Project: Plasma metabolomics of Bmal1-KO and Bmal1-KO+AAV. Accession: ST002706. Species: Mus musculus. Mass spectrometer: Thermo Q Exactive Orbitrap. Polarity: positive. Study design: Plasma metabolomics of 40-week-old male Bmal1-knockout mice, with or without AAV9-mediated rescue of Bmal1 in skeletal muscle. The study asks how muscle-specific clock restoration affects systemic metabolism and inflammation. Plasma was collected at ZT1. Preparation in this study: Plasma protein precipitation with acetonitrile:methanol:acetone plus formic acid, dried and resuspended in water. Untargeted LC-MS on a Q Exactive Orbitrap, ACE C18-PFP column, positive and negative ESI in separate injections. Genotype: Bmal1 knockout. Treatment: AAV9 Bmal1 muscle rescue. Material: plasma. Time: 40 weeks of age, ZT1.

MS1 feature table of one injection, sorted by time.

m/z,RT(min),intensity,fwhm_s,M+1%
73.065,0.77,2.1e5,2,-
71.050,0.77,2.0e5,1,-
153.091,0.77,1.9e5,2,-
159.138,0.77,1.8e5,2,-
226.128,0.77,1.8e5,2,-
87.044,0.77,7.9e5,2,-
180.086,0.77,7.9e5,2,-
91.039,0.77,6.7e5,2,-
115.039,0.77,6.6e5,2,-
123.044,0.77,6.1e5,2,-
106.086,0.77,2.7e5,2,-
159.112,0.77,2.7e5,1,-
113.023,0.77,2.5e5,2,-
125.096,0.77,2.1e5,3,-
101.023,0.77,1.7e5,2,-
91.052,0.77,1.5e5,2,-
124.087,0.77,9.9e5,2,-
204.086,0.77,8.1e5,2,-
81.034,0.77,7.7e5,2,-
74.061,0.77,6.8e5,2,-
289.091,0.77,6.6e5,2,-
168.065,0.77,4.5e5,2,-
247.058,0.77,4.1e5,2,-
271.081,0.77,3.1e5,1,-
116.053,0.77,2.7e5,2,-
103.039,0.78,6.9e5,2,-
119.034,0.78,4.5e5,2,-
98.984,0.78,2.8e5,2,-
171.089,0.78,2.8e5,2,-
73.029,0.78,2.5e5,2,-
244.079,0.78,2.4e5,4,-
129.054,0.78,2.4e5,1,-
86.060,0.78,2.1e5,2,-
290.076,0.78,1.8e5,2,-
123.117,0.78,1.4e5,2,-
117.055,0.78,5.5e5,2,-
101.060,0.78,5.5e5,3,-
155.010,0.78,3.3e5,1,-
429.056,0.78,3.1e5,2,-
111.044,0.78,2.5e5,2,-
133.049,0.78,1.7e5,2,-
139.038,0.78,1.6e5,2,-
158.164,0.78,1.5e5,1,-
137.059,0.78,1.4e5,2,-
214.154,0.78,1.0e6,2,-
154.047,0.78,4.6e5,3,-
143.106,0.78,3.0e5,3,-
216.170,0.78,2.3e5,5,-
202.155,0.78,2.1e5,3,-
209.129,0.78,1.8e5,1,-
111.080,0.78,1.6e5,2,-
175.058,0.79,3.6e5,4,-
201.984,0.79,2.4e5,2,-
142.869,0.79,2.2e5,2,-
186.053,0.79,2.1e5,1,-
200.139,0.79,2.0e5,2,-
186.943,0.79,2.2e5,2,-
413.082,0.79,1.7e5,1,-
140.871,0.79,1.4e5,2,-
445.029,0.79,1.3e5,2,-
305.869,0.79,1.3e5,1,-
390.105,0.79,5.7e5,2,-
406.078,0.79,4.9e5,2,-
256.128,0.79,1.6e5,3,-
338.937,0.79,1.5e5,2,-
322.930,0.79,1.4e5,1,-
443.071,0.79,1.3e5,2,-
209.011,0.79,1.3e5,2,-
228.812,0.80,9.7e5,2,-
262.013,0.80,2.9e5,4,-
229.048,0.80,2.7e5,2,-
280.945,0.80,2.5e5,3,-
260.160,0.80,2.4e5,2,-
392.902,0.80,2.3e5,2,-
100.917,0.80,2.1e5,2,-
436.633,0.80,2.0e5,2,-
376.928,0.80,1.9e5,1,-
254.990,0.80,1.6e5,2,-
308.737,0.80,1.6e5,2,-
186.015,0.80,1.5e5,2,-
406.682,0.80,1.5e5,2,-
452.606,0.80,1.3e5,2,-
352.916,0.80,1.2e5,1,-
288.768,0.80,9.1e5,2,-
246.784,0.80,7.9e5,2,-
302.745,0.80,6.7e5,2,-
286.770,0.80,5.3e5,2,-
232.807,0.80,4.5e5,2,-
170.042,0.80,4.4e5,2,-
272.793,0.80,4.4e5,2,-
216.834,0.80,4.1e5,2,-
270.796,0.80,3.7e5,2,-
245.023,0.80,3.3e5,2,-
468.140,0.80,3.2e5,1,-
138.906,0.80,3.2e5,3,-
190.822,0.80,3.1e5,2,-
198.862,0.80,3.1e5,2,-
318.719,0.80,2.7e5,2,-
484.114,0.80,2.6e5,2,-
260.998,0.80,2.6e5,2,-
219.132,0.80,2.5e5,1,-
322.712,0.80,2.4e5,2,-
399.076,0.80,2.2e5,2,-
348.723,0.80,1.7e5,2,-
410.861,0.80,1.6e5,2,-
380.671,0.80,1.6e5,2,-
292.762,0.80,1.4e5,2,-
261.921,0.80,1.3e5,2,-
178.090,0.80,1.2e5,3,-
526.787,0.80,1.2e5,1,-
330.752,0.80,1.2e5,2,-
304.742,0.80,8.8e5,2,-
292.946,0.80,8.5e5,2,-
188.825,0.80,8.1e5,2,-
244.786,0.80,6.4e5,3,-
306.739,0.80,5.2e5,2,-
290.764,0.80,4.4e5,2,-
320.716,0.80,3.9e5,2,-
248.781,0.80,3.4e5,2,-
362.701,0.80,3.4e5,2,-
294.944,0.80,3.4e5,2,-
350.902,0.80,3.2e5,2,-
132.102,0.80,3.2e5,3,-
394.898,0.80,2.7e5,2,-
366.877,0.80,2.6e5,2,-
364.698,0.80,2.5e5,2,-
378.674,0.80,2.4e5,2,-
344.728,0.80,2.0e5,2,-
346.726,0.80,2.0e5,2,-
260.760,0.80,1.9e5,2,-
368.874,0.80,1.9e5,2,-
404.684,0.80,1.9e5,2,-
426.834,0.80,1.9e5,2,-
438.630,0.80,1.9e5,2,-
158.875,0.80,1.7e5,2,-
424.836,0.80,1.7e5,2,-
360.703,0.80,1.7e5,2,-
202.917,0.80,1.6e5,2,-
229.979,0.80,1.6e5,2,-
329.181,0.80,1.5e5,2,-
408.864,0.80,1.3e5,2,-
277.987,0.80,1.2e5,2,-
366.694,0.80,1.2e5,1,-
116.891,0.81,1.0e6,3,-
186.828,0.81,1.0e6,2,-
122.069,0.81,9.7e5,2,-
120.102,0.81,8.9e5,2,-
276.972,0.81,7.1e5,2,-
338.049,0.81,4.6e5,2,-
207.998,0.81,2.9e5,2,-
420.659,0.81,2.5e5,2,-
422.655,0.81,2.4e5,2,-
274.792,0.81,2.4e5,2,-
215.042,0.81,2.4e5,3,-
352.900,0.81,2.3e5,2,-
308.919,0.81,2.3e5,2,-
262.757,0.81,2.1e5,2,-
369.997,0.81,2.1e5,2,-
340.047,0.81,1.7e5,2,-
214.947,0.81,1.5e5,2,-
123.941,0.81,1.4e5,2,-
424.653,0.81,1.3e5,2,-
140.980,0.81,1.2e5,2,-
160.073,0.81,1.2e5,3,-
239.016,0.81,1.2e5,2,-
234.988,0.81,1.0e6,2,-
354.024,0.81,5.6e5,2,-
255.144,0.81,3.3e5,2,-
139.914,0.81,2.6e5,2,-
278.969,0.81,2.3e5,2,-
141.065,0.81,2.2e5,4,-
102.092,0.81,1.9e5,3,-
192.023,0.81,1.7e5,2,-
460.142,0.81,1.6e5,2,-
78.067,0.81,1.4e5,2,-
220.105,0.81,3.5e5,2,-
103.087,0.81,2.0e5,2,-
195.109,0.81,2.0e5,2,-
537.194,0.81,1.8e5,2,-
237.024,0.81,1.6e5,2,-
241.090,0.81,1.6e5,2,-
104.992,0.81,1.4e5,2,-
310.917,0.81,1.3e5,2,-
236.985,0.81,1.2e5,2,-
225.034,0.82,9.9e5,2,-
143.054,0.82,5.2e5,2,-
236.079,0.82,3.2e5,2,-
318.949,0.82,2.9e5,2,-
150.112,0.82,2.9e5,2,-
431.132,0.82,2.8e5,3,40
199.068,0.82,2.7e5,2,-
126.052,0.82,2.7e5,2,-
287.014,0.82,2.6e5,2,-
418.891,0.82,2.5e5,3,-
356.021,0.82,2.4e5,2,-
346.956,0.82,2.3e5,3,-
256.982,0.82,1.7e5,2,-
402.917,0.82,1.7e5,2,-
262.051,0.82,1.4e5,2,-
467.060,0.82,1.3e5,2,-
478.847,0.82,1.3e5,2,-
436.862,0.82,1.3e5,2,-
411.982,0.82,1.2e5,3,-
165.013,0.82,1.2e5,2,-
241.007,0.82,9.1e5,2,8
204.009,0.82,7.0e5,2,-
360.933,0.82,6.5e5,3,-
188.034,0.82,6.1e5,2,-
344.958,0.82,5.2e5,3,-
362.930,0.82,3.5e5,2,-
376.906,0.82,3.4e5,2,-
187.144,0.82,3.3e5,2,-
254.815,0.82,3.2e5,2,-
240.838,0.82,2.4e5,2,-
84.019,0.82,2.2e5,2,-
420.889,0.82,1.9e5,2,-
246.180,0.82,1.9e5,2,-
171.076,0.82,1.7e5,2,-
271.040,0.82,1.7e5,2,-
451.089,0.82,1.5e5,2,-
254.011,0.82,1.3e5,2,-
229.068,0.82,1.3e5,3,-
189.046,0.82,1.2e5,2,-
494.820,0.82,1.2e5,2,-
122.924,0.82,1.0e6,2,-
252.014,0.82,7.6e5,2,-
106.951,0.82,3.2e5,2,-
238.841,0.82,2.9e5,2,-
293.998,0.82,2.3e5,2,-
100.994,0.82,2.3e5,2,-
211.083,0.82,2.0e5,2,-
434.865,0.82,2.0e5,2,-
309.972,0.82,1.9e5,2,-
328.984,0.82,1.8e5,3,-
378.904,0.82,1.7e5,2,-
304.973,0.82,1.7e5,2,-
124.922,0.82,1.6e5,2,-
367.931,0.82,1.5e5,2,-
168.063,0.82,1.4e5,1,-
135.101,0.82,1.2e5,3,-
287.000,0.83,1.0e6,3,8
173.128,0.83,9.5e5,2,-
220.066,0.83,8.9e5,2,-
267.145,0.83,4.2e5,2,-
271.026,0.83,3.2e5,3,-
212.139,0.83,2.6e5,2,-
256.811,0.83,2.2e5,2,-
222.867,0.83,1.8e5,2,-
224.865,0.83,1.6e5,2,-
232.897,0.83,1.5e5,2,-
167.056,0.83,1.2e5,1,-
189.134,0.83,3.0e5,1,-
225.990,0.83,1.7e5,2,-
184.057,0.83,1.5e5,5,-
90.977,0.83,4.3e5,3,-
189.073,0.83,1.8e5,3,-
230.149,0.83,1.5e5,2,-
244.041,0.84,5.4e5,4,-
113.071,0.84,2.6e5,3,-
309.128,0.84,1.2e5,2,-
93.055,0.84,7.3e5,3,-
245.035,0.84,4.7e5,4,-
160.964,0.84,2.4e5,2,-
315.163,0.84,1.9e5,1,-
218.186,0.84,1.4e5,1,-
75.045,0.84,5.6e5,3,-
312.152,0.84,3.9e5,1,-
260.196,0.84,2.7e5,1,-
185.055,0.84,2.7e5,3,-
131.010,0.84,2.0e5,2,-
481.066,0.84,1.6e5,2,-
334.134,0.84,1.2e5,1,-
364.920,0.85,3.8e5,3,-
292.984,0.85,3.6e5,3,-
221.153,0.85,2.8e5,2,-
230.185,0.85,2.8e5,2,-
188.175,0.85,2.6e5,2,-
192.979,0.85,2.0e5,1,-
497.041,0.85,1.8e5,1,-
459.084,0.85,1.5e5,2,-
178.016,0.85,1.5e5,1,-
324.932,0.85,1.2e5,2,-
365.104,0.85,1.2e5,2,-
134.081,0.85,7.3e5,3,-
397.118,0.85,2.8e5,3,-
366.917,0.85,2.7e5,3,-
72.045,0.85,2.5e5,4,-
219.992,0.85,1.5e5,3,-
113.096,0.85,1.3e5,3,-
381.078,0.85,1.2e5,3,-
290.987,0.85,7.8e5,3,-
130.086,0.85,4.7e5,3,-
427.095,0.85,4.5e5,2,12
334.905,0.85,4.4e5,3,-
443.069,0.85,3.6e5,1,-
389.139,0.85,2.7e5,2,-
348.946,0.85,2.7e5,3,-
411.121,0.85,2.0e5,2,-
322.935,0.85,1.9e5,3,-
99.092,0.85,1.9e5,2,-
407.046,0.85,1.5e5,1,-
440.849,0.85,1.4e5,1,-
383.039,0.85,1.4e5,2,-
413.091,0.85,1.3e5,2,-
174.089,0.85,8.5e5,2,-
292.921,0.85,7.6e5,3,-
306.961,0.85,7.1e5,3,-
413.055,0.85,6.2e5,2,17
155.081,0.85,6.0e5,2,-
127.050,0.85,5.7e5,2,-
375.099,0.85,5.2e5,2,11
429.029,0.85,4.1e5,2,-
345.176,0.85,3.8e5,2,-
383.133,0.85,3.8e5,2,-
343.160,0.85,3.3e5,3,-
352.876,0.85,2.8e5,3,-
405.113,0.85,2.7e5,2,-
380.894,0.85,2.1e5,3,-
308.894,0.85,2.1e5,3,-
189.016,0.85,1.7e5,3,-
146.094,0.85,1.5e5,1,-
127.086,0.85,1.2e5,1,-
254.965,0.86,7.2e5,2,-
391.073,0.86,5.3e5,2,-
278.944,0.86,3.6e5,3,-
375.136,0.86,3.6e5,2,-
260.973,0.86,3.4e5,3,-
350.879,0.86,3.0e5,3,-
275.014,0.86,2.7e5,3,-
382.891,0.86,1.8e5,3,-
422.878,0.86,1.4e5,2,-
157.083,0.86,1.4e5,2,-
399.013,0.86,1.3e5,2,-
353.117,0.86,1.2e5,1,-
234.962,0.86,9.9e5,3,-
119.083,0.86,7.2e5,2,-
294.918,0.86,3.7e5,3,-
270.939,0.86,3.6e5,2,-
397.080,0.86,3.5e5,2,-
133.097,0.86,3.3e5,3,-
308.958,0.86,3.0e5,3,-
131.057,0.86,2.4e5,2,-
240.988,0.86,2.0e5,2,-
182.029,0.86,1.9e5,2,-
160.096,0.86,1.5e5,1,-
236.960,0.86,1.5e5,2,-
424.875,0.86,1.4e5,3,-
394.082,0.86,1.3e5,4,-
276.947,0.86,1.0e6,3,-
238.991,0.86,4.8e5,2,-
336.902,0.86,2.6e5,3,-
350.943,0.86,2.1e5,3,-
255.058,0.86,1.6e5,1,-
318.931,0.86,1.6e5,3,-
241.079,0.87,9.3e5,3,-
220.101,0.87,3.6e5,3,-
115.087,0.87,2.7e5,3,-
182.985,0.87,2.4e5,2,-
409.056,0.87,2.1e5,5,-
361.095,0.87,1.3e5,1,-
237.003,0.87,1.2e5,3,-
263.016,0.87,9.3e5,3,6
393.082,0.87,3.3e5,9,-
260.052,0.87,2.8e5,3,-
204.086,0.87,1.4e5,4,-
279.034,0.87,3.0e5,3,-
105.104,0.88,4.5e5,3,-
143.154,0.88,2.8e5,2,-
206.046,0.88,1.9e5,2,-
213.084,0.88,1.3e5,2,-
141.127,0.88,1.2e5,2,-
191.102,0.88,7.6e5,3,-
222.019,0.88,4.3e5,2,-
244.078,0.88,2.5e5,3,-
73.065,0.88,2.2e5,8,-
265.091,0.88,1.4e5,2,-
99.044,0.88,1.1e6,3,7
81.034,0.88,4.4e5,3,-
192.086,0.88,2.1e5,3,-
225.107,0.88,2.1e5,2,-
215.016,0.88,2.1e5,5,-
83.050,0.88,1.8e5,3,-
155.045,0.88,1.7e5,3,-
140.903,0.88,1.6e5,4,-
184.064,0.88,1.5e5,2,-
327.128,0.88,1.4e5,2,-
229.058,0.89,1.3e5,1,-
367.120,0.89,8.9e5,3,10
264.090,0.89,7.6e5,4,-
165.075,0.89,6.4e5,3,-
159.062,0.89,5.2e5,4,-
205.029,0.89,4.9e5,2,-
182.102,0.89,4.2e5,3,-
351.125,0.89,4.1e5,2,-
245.016,0.89,3.9e5,3,-
117.102,0.89,2.8e5,3,-
147.065,0.89,2.4e5,3,-
329.143,0.89,1.8e5,2,-
260.989,0.89,1.5e5,1,-
265.000,0.89,1.3e5,2,-
